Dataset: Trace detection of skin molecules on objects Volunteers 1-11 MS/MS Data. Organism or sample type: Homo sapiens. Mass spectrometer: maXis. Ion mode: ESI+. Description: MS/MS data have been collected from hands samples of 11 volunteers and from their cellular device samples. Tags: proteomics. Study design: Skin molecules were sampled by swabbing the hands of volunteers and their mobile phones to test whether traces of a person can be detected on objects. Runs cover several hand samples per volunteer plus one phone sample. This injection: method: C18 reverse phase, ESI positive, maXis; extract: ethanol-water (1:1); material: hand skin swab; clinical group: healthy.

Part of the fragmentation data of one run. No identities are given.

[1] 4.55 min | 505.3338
90.0614|13%; 105.0671|15%; 125.0999|13%; 133.0895|12%; 162.0752|12%; 164.1018|19%; 175.1139|13%; 207.1063|12%; 209.0889|14%; 219.1608|12%; 231.0814|12%; 236.1733|12%; 250.1813|13%; 255.1128|13%; 293.2251|15%; 301.1416|12%; 326.1199|13%; 332.9979|20%; 352.1194|12%; 361.2430|13%; 389.2317|13%; 421.4759|13%; 424.2201|19%; 428.2976|14%; 502.2469|13%; 502.7150|14%; 503.2056|14%; 505.3339|100%

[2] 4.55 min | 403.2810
95.0299|14%; 145.0964|9%; 161.1092|8%; 171.1363|9%; 215.1194|8%; 221.0788|7%; 223.1003|12%; 226.1586|9%; 226.2159|12%; 226.2484|8%; 246.0148|11%; 250.1750|10%; 270.1277|8%; 270.2416|100%; 271.2474|17%; 289.1829|7%; 311.1953|7%; 321.1288|8%; 345.2340|8%; 347.1805|10%; 364.0988|14%; 365.0900|9%; 365.2307|9%; 381.0701|9%; 385.2201|11%; 387.2839|11%; 401.1719|9%; 401.2368|10%

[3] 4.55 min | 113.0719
85.2704|73%; 86.0611|93%; 87.0612|100%; 87.7269|55%; 87.7958|75%

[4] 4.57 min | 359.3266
97.1353|5%; 99.0421|5%; 141.0876|5%; 155.1085|5%; 160.0965|10%; 165.0943|5%; 170.8241|5%; 171.0945|5%; 176.1022|5%; 183.1793|6%; 196.9024|5%; 201.9127|5%; 215.0930|5%; 240.1664|6%; 240.1880|5%; 240.2307|100%; 241.2362|18%; 242.2490|5%; 248.1311|7%; 249.1001|5%; 250.1874|5%; 256.0284|5%; 260.9110|5%; 271.1582|6%; 271.2565|6%; 301.0759|5%; 337.1056|5%; 359.3259|95%

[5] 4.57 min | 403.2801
111.1105|13%; 168.1674|14%; 226.2161|79%; 227.2155|20%; 232.1194|12%; 235.0954|19%; 240.2280|10%; 245.1451|10%; 270.2401|100%; 271.2454|11%; 283.8368|11%; 284.2125|21%; 285.2324|11%; 298.1668|12%; 309.6882|15%; 329.3963|10%; 335.1753|13%; 336.7209|10%; 355.1711|10%; 367.2439|12%; 370.2305|12%; 372.1963|10%; 374.1404|13%; 385.2143|13%; 387.2328|11%; 387.8750|10%; 401.2244|10%; 403.2762|17%

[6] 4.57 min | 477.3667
95.0880|6%; 133.0802|8%; 133.1061|7%; 150.0564|6%; 182.0612|6%; 183.0958|6%; 197.0922|6%; 222.0883|8%; 237.9063|6%; 250.1793|100%; 251.1814|20%; 271.1681|8%; 280.2561|8%; 287.1064|6%; 297.9677|8%; 299.2014|9%; 340.0539|6%; 357.2018|7%; 358.1346|7%; 381.0349|6%; 383.1693|6%; 433.2385|7%; 435.2486|7%; 442.3561|6%; 461.2990|6%; 462.3505|6%; 470.1881|6%; 475.2655|16%

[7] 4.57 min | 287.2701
91.0569|21%; 107.0857|37%; 116.1047|10%; 132.1069|6%; 133.1055|33%; 146.1019|35%; 184.1010|35%; 203.0646|29%; 212.8412|20%; 213.1983|18%; 217.2305|30%; 226.2173|100%; 226.2581|31%; 227.2245|34%; 239.0550|17%; 245.0890|38%; 246.0240|25%; 269.2131|31%; 270.2485|25%; 271.1681|52%; 271.2434|17%; 287.2724|46%

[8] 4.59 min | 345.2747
115.0378|3%; 121.1036|5%; 156.9009|4%; 192.1811|4%; 193.2136|3%; 224.9906|4%; 226.0628|3%; 226.2165|100%; 227.2202|15%; 228.2283|3%; 228.9186|3%; 229.2227|4%; 240.2250|4%; 247.1015|4%; 255.1255|4%; 268.1569|3%; 270.2421|3%; 282.2508|4%; 284.2223|3%; 297.1135|4%; 299.1946|3%; 303.1709|3%; 312.1678|4%; 315.6775|4%; 325.1902|4%; 327.2449|4%; 338.6690|4%; 345.2761|87%

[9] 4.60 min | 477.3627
102.0715|11%; 131.0848|12%; 132.0863|12%; 165.1276|12%; 171.0504|13%; 180.1021|12%; 185.1144|15%; 191.1018|11%; 193.1307|12%; 199.1078|13%; 236.1610|12%; 250.1765|100%; 251.1788|22%; 255.1128|10%; 276.1559|15%; 280.2296|11%; 305.1306|10%; 331.1675|13%; 334.1675|12%; 380.8060|10%; 389.2198|13%; 391.1684|11%; 416.3304|11%; 419.2330|10%; 420.8880|15%; 434.1913|12%; 437.2135|12%; 475.2597|25%

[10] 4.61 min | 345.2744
106.9017|3%; 120.0619|3%; 139.1078|2%; 141.0995|3%; 146.0779|4%; 157.1203|3%; 163.0792|3%; 193.1169|3%; 220.0804|3%; 225.7550|2%; 226.2158|100%; 226.2474|3%; 227.2195|19%; 228.2274|3%; 230.0757|3%; 235.1282|4%; 241.2341|5%; 243.2245|3%; 250.1749|3%; 261.0814|3%; 271.1322|3%; 274.1501|3%; 292.2246|3%; 300.2794|3%; 314.8654|3%; 343.2035|4%; 343.2369|3%; 345.2742|73%

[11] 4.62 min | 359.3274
99.0441|17%; 99.0797|32%; 145.1036|22%; 160.0959|17%; 170.0712|15%; 173.1429|17%; 176.9531|22%; 183.1686|17%; 213.0416|24%; 221.9461|22%; 226.1048|24%; 231.1207|17%; 240.2339|100%; 241.2375|21%; 245.1109|18%; 250.1812|21%; 278.9692|20%; 297.1581|26%; 299.9107|21%; 311.2478|21%; 315.2713|24%; 322.3845|21%; 332.2144|22%; 355.0626|16%; 357.1531|21%; 357.2237|33%; 357.2509|19%; 359.3268|87%

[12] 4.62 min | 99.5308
98.5104|29%; 99.0440|33%; 99.0597|100%

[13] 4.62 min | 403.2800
99.0797|24%; 109.1217|29%; 125.0954|17%; 171.1440|27%; 214.1112|22%; 226.2150|100%; 227.2189|29%; 264.0269|23%; 270.2398|65%; 276.2221|18%; 279.0954|19%; 280.1264|26%; 283.1604|20%; 303.1710|19%; 315.8896|24%; 322.2417|18%; 330.1622|18%; 331.1893|19%; 359.8494|21%; 365.1280|25%; 367.2631|18%; 384.2136|19%; 389.1453|26%; 392.4637|21%; 396.2751|22%; 400.0811|27%; 401.1121|25%; 403.2754|18%

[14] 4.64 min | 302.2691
133.0987|17%; 155.1446|24%; 176.1129|23%; 180.0568|29%; 183.1737|31%; 205.1304|27%; 215.0523|18%; 223.0944|20%; 223.1657|22%; 229.1174|18%; 233.0660|25%; 234.2182|30%; 236.2389|42%; 238.7539|16%; 245.0176|20%; 245.1141|20%; 247.2236|23%; 248.7959|17%; 249.2102|25%; 255.1637|21%; 263.1229|28%; 265.2306|16%; 266.2504|100%; 267.2463|54%; 284.2627|32%; 284.2929|24%; 285.2830|32%; 300.3242|16%

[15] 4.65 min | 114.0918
83.0191|21%; 86.0085|16%; 86.0583|17%; 114.0922|100%

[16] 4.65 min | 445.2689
134.0802|9%; 149.0593|9%; 177.0855|8%; 199.1191|8%; 206.0469|34%; 208.0422|8%; 209.0515|8%; 218.1580|8%; 240.2321|100%; 240.2664|9%; 241.1539|8%; 242.2392|10%; 293.0821|9%; 307.2785|28%; 308.2726|9%; 323.9398|8%; 365.6642|9%; 380.0032|8%; 391.2131|11%; 393.2207|8%; 411.2774|9%; 412.2137|9%; 412.2501|8%; 422.1786|8%; 425.2572|9%; 429.2473|10%; 442.7246|9%; 445.2702|89%

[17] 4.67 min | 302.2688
80.9500|29%; 88.0420|25%; 99.0540|20%; 108.0771|20%; 113.0581|93%; 114.0884|37%; 191.0634|35%; 192.9871|23%; 226.2125|21%; 231.0481|32%; 234.2273|21%; 236.2383|34%; 237.9555|23%; 240.2278|25%; 245.8932|26%; 247.1516|35%; 247.2267|28%; 249.1254|26%; 249.7945|24%; 264.2306|42%; 266.2499|100%; 267.2488|22%; 268.2612|21%; 275.1159|21%; 284.2526|23%; 287.1620|31%; 292.1465|23%; 300.1854|23%

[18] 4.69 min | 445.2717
121.0642|8%; 179.0998|7%; 181.1231|7%; 183.1745|8%; 194.1297|9%; 199.0796|7%; 206.0446|54%; 240.1619|7%; 240.2319|91%; 241.1351|8%; 241.2352|10%; 285.2914|14%; 288.9358|7%; 295.1693|9%; 303.1534|9%; 316.0909|9%; 334.8766|8%; 338.2115|7%; 346.1878|7%; 351.9511|9%; 362.2640|8%; 388.0864|7%; 411.2367|9%; 412.2537|9%; 425.2281|7%; 442.7618|13%; 443.2273|8%; 445.2705|100%

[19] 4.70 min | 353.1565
101.0573|6%; 114.0671|10%; 135.0514|6%; 167.1064|6%; 192.7715|3%; 200.1277|7%; 203.1156|7%; 203.9015|7%; 209.1318|6%; 211.0922|4%; 241.1907|6%; 272.9624|2%; 276.0996|10%; 276.1327|8%; 307.2499|5%; 311.2020|6%; 315.1970|6%; 317.2483|6%; 327.1440|9%; 332.2142|6%; 333.2118|4%; 341.1513|8%; 351.2013|6%; 351.2110|3%; 353.1566|100%

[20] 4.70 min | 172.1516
95.0492|14%; 113.0688|19%; 114.0926|10%; 122.0839|10%; 125.9845|21%; 128.1096|15%; 130.0098|14%; 132.0029|12%; 149.0106|18%; 150.0168|12%; 153.0976|16%; 156.1394|20%; 172.1519|100%

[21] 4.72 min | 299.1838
91.0493|5%; 97.1019|5%; 107.0476|5%; 155.1568|4%; 163.9513|4%; 173.1034|3%; 209.1461|3%; 210.9043|3%; 227.9534|3%; 240.1255|6%; 240.2322|59%; 241.1319|4%; 241.2316|5%; 241.8273|3%; 249.1313|6%; 257.2519|3%; 260.2622|3%; 261.9333|5%; 270.1796|3%; 271.2104|4%; 277.1779|4%; 279.0984|3%; 279.1981|2%; 281.2123|3%; 285.1314|3%; 297.2390|4%; 299.1824|100%

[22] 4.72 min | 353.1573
111.1167|5%; 135.1484|6%; 163.0790|8%; 167.1066|8%; 191.1346|9%; 193.0172|6%; 193.1167|6%; 209.1173|5%; 210.8696|5%; 221.1495|4%; 240.2367|8%; 250.1149|5%; 253.1056|6%; 267.1121|6%; 268.1273|6%; 269.0432|4%; 278.0958|6%; 285.0810|5%; 288.1890|6%; 306.9395|7%; 312.1920|6%; 314.9391|6%; 319.1568|6%; 332.2575|8%; 333.2152|7%; 345.7585|5%; 351.2014|6%; 353.1576|100%

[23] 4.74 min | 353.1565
82.0253|8%; 97.0353|8%; 121.0991|6%; 137.0929|11%; 149.1027|10%; 194.1351|12%; 217.0661|8%; 239.1100|10%; 240.2290|8%; 258.8554|7%; 265.3337|4%; 280.2425|9%; 297.1096|8%; 300.1513|7%; 302.2465|8%; 310.0379|7%; 317.2232|8%; 317.8150|6%; 318.9293|6%; 319.1389|10%; 323.3345|7%; 327.2049|8%; 329.1999|10%; 335.7431|5%; 351.1677|7%; 351.2171|6%; 351.3018|11%; 353.1553|100%

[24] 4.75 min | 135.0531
95.9821|23%; 108.0831|21%; 135.0547|100%

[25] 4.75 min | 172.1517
85.0674|14%; 100.0719|12%; 112.9566|10%; 113.1321|9%; 114.0925|6%; 122.0838|16%; 128.1051|16%; 129.1042|15%; 132.0073|13%; 138.1405|4%; 142.1207|21%; 150.0197|10%; 154.1179|10%; 154.9957|6%; 161.0736|3%; 168.1311|6%; 172.1516|100%

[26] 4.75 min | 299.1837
119.0832|7%; 126.1073|9%; 126.9866|6%; 129.0524|7%; 133.0596|8%; 142.9957|7%; 148.1573|7%; 165.9310|6%; 169.0248|6%; 183.1712|7%; 186.8530|10%; 192.0680|10%; 197.9391|8%; 197.9951|6%; 216.2028|6%; 221.0432|7%; 231.9316|6%; 239.1011|6%; 240.2317|74%; 241.2352|7%; 242.2421|9%; 243.1747|6%; 258.2563|6%; 262.1879|7%; 268.1698|7%; 276.1030|6%; 297.1237|6%; 299.1820|100%

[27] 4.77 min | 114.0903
86.0623|36%; 86.9777|16%; 109.9167|31%; 114.0891|100%

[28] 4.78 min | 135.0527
85.8131|22%; 93.0721|23%; 116.3363|25%; 123.5365|24%; 135.0535|100%

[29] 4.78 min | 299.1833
92.8823|10%; 113.0541|7%; 165.1634|5%; 179.1479|6%; 183.1712|7%; 185.1496|7%; 189.0562|7%; 193.0533|6%; 197.9616|4%; 199.9365|8%; 202.0372|7%; 207.1664|7%; 221.0492|7%; 231.0874|9%; 232.0559|4%; 239.1289|6%; 240.2322|80%; 241.2360|16%; 257.2525|7%; 259.0607|9%; 276.9067|7%; 278.1658|9%; 283.0734|9%; 297.1855|8%; 299.1832|100%

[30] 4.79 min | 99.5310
79.0183|42%; 90.5241|100%; 90.6380|33%; 92.3311|16%; 97.0295|40%

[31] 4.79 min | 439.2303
93.0664|20%; 106.9860|24%; 113.0562|21%; 135.0792|25%; 146.0923|31%; 154.0984|23%; 179.0707|20%; 199.0685|21%; 199.9084|23%; 223.0556|28%; 229.1534|21%; 236.1151|23%; 240.2281|25%; 254.1416|28%; 259.0991|23%; 309.1425|22%; 318.0921|29%; 318.2837|23%; 326.7846|23%; 359.1291|36%; 365.2230|22%; 373.2370|23%; 401.3391|25%; 417.2522|21%; 423.2047|21%; 437.2294|22%; 437.2562|27%; 439.2302|100%

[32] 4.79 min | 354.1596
104.1131|92%; 109.1009|67%; 121.0993|54%; 151.1524|87%; 164.0050|37%; 167.1014|87%; 172.1890|79%; 173.0932|96%; 184.0822|87%; 228.0108|90%; 230.0304|69%; 243.0508|52%; 254.0338|73%; 267.1251|58%; 279.2350|71%; 291.7556|56%; 293.1773|92%; 311.1987|63%; 333.1757|100%; 337.2029|83%; 340.1934|38%; 347.1027|48%; 348.7238|77%; 352.2051|98%

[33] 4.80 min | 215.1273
81.0663|7%; 105.0531|100%; 106.0568|16%; 161.1343|11%; 165.8541|10%; 168.9989|10%; 171.2194|9%; 172.9518|14%; 174.9717|17%; 181.1231|14%; 193.0090|12%; 197.1647|21%; 203.0787|9%; 204.1174|15%; 206.0884|18%

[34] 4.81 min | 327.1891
78.9422|4%; 135.0520|100%; 136.0551|37%; 146.0585|26%; 153.0779|36%; 200.1530|36%; 234.9063|33%; 247.8867|30%; 262.9774|20%; 267.2651|29%; 286.3385|27%; 286.7560|11%; 286.8132|13%; 289.1623|28%; 289.2164|24%; 290.1914|28%; 298.1461|69%; 300.9343|23%; 305.9440|36%; 309.2193|44%; 316.1864|43%; 325.2079|26%; 325.3478|28%

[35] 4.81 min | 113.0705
86.0595|100%; 87.0593|22%; 97.9977|30%; 110.0126|28%; 113.0730|27%

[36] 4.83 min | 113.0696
78.0999|100%; 86.0593|82%; 103.0040|62%

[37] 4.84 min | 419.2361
89.0676|28%; 110.0732|27%; 116.0705|22%; 117.0561|23%; 162.0193|28%; 211.0692|22%; 225.0682|28%; 229.1418|23%; 234.0690|24%; 267.0507|24%; 335.1026|25%; 335.2446|23%; 337.1227|22%; 351.1534|28%; 357.8789|26%; 366.2690|23%; 372.1542|24%; 377.1781|26%; 383.2396|28%; 384.6815|23%; 386.4780|24%; 387.1978|22%; 399.2501|22%; 400.6939|24%; 412.6620|22%; 417.2197|23%; 417.2521|41%; 419.2422|100%

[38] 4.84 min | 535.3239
125.0932|29%; 138.0636|36%; 173.0696|29%; 175.0928|40%; 177.0484|29%; 178.1404|27%; 227.1317|39%; 295.1900|29%; 297.9541|34%; 317.1918|38%; 339.1341|27%; 377.2090|30%; 379.1855|42%; 409.2027|35%; 413.7050|30%; 415.6936|29%; 419.2360|41%; 420.2559|27%; 421.2472|27%; 434.9335|28%; 437.5006|29%; 496.1855|29%; 502.2379|32%; 507.0632|30%; 513.8078|40%; 531.5176|29%; 532.7976|45%; 533.2856|100%

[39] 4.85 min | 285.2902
83.0517|32%; 104.0685|28%; 106.0892|45%; 113.0550|28%; 135.0792|35%; 154.0095|48%; 158.1165|34%; 183.1793|35%; 184.0066|13%; 223.2012|42%; 237.0665|6%; 240.2346|54%; 240.2650|18%; 241.2309|26%; 245.0952|39%; 257.8168|40%; 265.1883|27%; 266.0797|24%; 268.2708|38%; 269.2555|26%; 285.2870|100%

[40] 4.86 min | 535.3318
125.0019|26%; 127.0763|25%; 137.0628|25%; 174.0128|35%; 177.0933|23%; 184.0686|38%; 187.1114|28%; 203.1440|23%; 207.7937|39%; 250.1685|32%; 262.1493|23%; 269.1282|29%; 290.1136|24%; 306.8841|22%; 309.1774|39%; 313.1911|25%; 321.9167|25%; 368.9381|26%; 444.2154|27%; 485.1144|27%; 499.0780|39%; 511.0433|25%; 512.0194|48%; 519.2997|27%; 532.3063|23%; 533.2930|65%; 533.3757|40%; 535.3257|100%

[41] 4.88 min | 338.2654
113.0942|12%; 124.9841|8%; 149.1466|9%; 153.0878|10%; 166.2001|10%; 167.0371|5%; 171.0971|18%; 189.0753|8%; 200.9332|15%; 208.1092|7%; 225.1098|12%; 227.0716|14%; 227.7975|5%; 247.0452|12%; 271.1746|11%; 273.0315|10%; 293.1738|9%; 297.9814|14%; 303.2054|11%; 319.2423|15%; 320.1990|11%; 321.1844|12%; 325.4053|12%; 336.2211|6%; 336.7245|6%; 338.2655|100%

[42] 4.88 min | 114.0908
86.0588|32%; 114.0917|100%

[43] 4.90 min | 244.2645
97.9899|9%; 103.9103|12%; 107.0456|9%; 116.1283|3%; 117.0668|9%; 122.1015|8%; 123.1631|9%; 149.0883|7%; 182.1551|3%; 197.1006|9%; 205.1217|8%; 209.0715|7%; 222.0260|3%; 223.2516|8%; 226.1809|7%; 231.0782|10%; 232.0346|4%; 234.1145|10%; 239.0888|9%; 244.2634|100%

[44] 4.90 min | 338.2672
97.1000|28%; 104.9387|26%; 121.0992|24%; 140.0312|35%; 141.9677|17%; 167.1091|23%; 203.0561|26%; 213.1111|31%; 218.8605|39%; 219.0988|26%; 226.0329|33%; 259.1246|35%; 269.0597|26%; 274.2225|19%; 278.1790|24%; 279.1086|28%; 283.0800|42%; 286.1299|28%; 288.1689|20%; 295.2445|25%; 302.0637|12%; 306.9712|33%; 311.1810|22%; 322.2843|17%; 335.0478|30%; 335.6706|31%; 336.2174|16%; 338.2632|100%

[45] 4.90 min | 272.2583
105.0548|37%; 120.9329|14%; 138.1313|25%; 155.0652|12%; 158.9704|15%; 161.1268|12%; 178.0474|20%; 180.0967|14%; 224.2334|18%; 226.2153|16%; 242.2390|23%; 252.9698|17%; 253.1185|16%; 254.2398|22%; 255.2556|16%; 272.2588|100%

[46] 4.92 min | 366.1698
94.8573|6%; 95.0840|4%; 139.0771|7%; 156.9879|4%; 189.0833|4%; 190.1294|5%; 195.1339|4%; 203.1947|4%; 220.2364|4%; 240.2308|8%; 249.0590|3%; 270.1272|9%; 273.2021|7%; 273.2350|3%; 285.1447|4%; 293.0270|3%; 294.0016|7%; 307.2671|7%; 318.1058|5%; 330.2339|5%; 337.1148|4%; 344.2326|9%; 348.2109|4%; 348.2517|4%; 358.6613|8%; 364.2234|4%; 364.6601|8%; 366.1677|100%

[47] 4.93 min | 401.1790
122.0420|9%; 123.1144|8%; 160.0931|7%; 162.0190|7%; 163.1500|9%; 177.9835|6%; 193.8608|7%; 200.2387|7%; 235.0524|8%; 241.1627|7%; 278.1919|8%; 284.1837|6%; 360.0865|7%; 360.1503|63%; 360.2111|7%; 360.3092|7%; 361.1559|7%; 361.2196|7%; 363.6975|7%; 368.4030|7%; 378.0955|8%; 378.1612|100%; 378.6839|10%; 379.1631|14%; 381.7142|7%; 388.6779|9%; 396.1723|14%; 398.1737|7%

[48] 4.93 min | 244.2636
109.1028|15%; 123.0637|5%; 141.9391|15%; 148.1232|18%; 164.1449|2%; 180.0618|6%; 189.1270|5%; 192.9011|5%; 210.0674|16%; 226.1761|13%; 226.2150|12%; 226.2569|14%; 227.0084|9%; 242.2047|13%; 244.2624|100%

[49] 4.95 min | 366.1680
115.0825|3%; 123.0791|6%; 199.1412|5%; 206.1597|5%; 215.1774|8%; 219.1340|6%; 238.7443|5%; 239.1839|7%; 240.2357|8%; 240.2586|7%; 261.2353|6%; 266.2579|5%; 290.2149|7%; 303.1359|6%; 311.2650|5%; 315.1297|6%; 331.2540|3%; 345.1670|7%; 352.2980|2%; 363.4155|3%; 364.1438|2%; 366.1674|100%

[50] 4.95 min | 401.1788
139.1124|8%; 160.1234|8%; 180.0405|7%; 205.1215|9%; 240.2306|14%; 241.1504|12%; 255.0458|10%; 261.1678|8%; 293.0816|9%; 302.1533|9%; 344.2180|8%; 345.1596|8%; 353.1758|9%; 360.1522|54%; 361.1626|11%; 361.3029|8%; 362.1920|7%; 378.0201|7%; 378.1614|100%; 379.0339|7%; 379.1719|36%; 380.1683|12%; 381.3647|8%; 383.2741|8%; 393.6895|9%; 396.1736|17%; 397.1936|7%; 399.2695|9%

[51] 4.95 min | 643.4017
139.9464|13%; 140.0382|41%; 141.0426|11%; 195.1368|11%; 216.0857|12%; 227.8543|11%; 250.1777|11%; 265.9335|13%; 294.2404|12%; 302.0081|11%; 317.0108|10%; 319.9603|10%; 322.2038|100%; 323.2102|19%; 324.1967|12%; 327.2086|10%; 335.2223|10%; 346.1704|10%; 357.1639|11%; 366.1653|10%; 406.2183|10%; 501.2971|11%; 518.3207|10%; 625.2971|10%; 627.3340|10%; 640.3527|11%; 641.3563|17%; 641.3766|10%
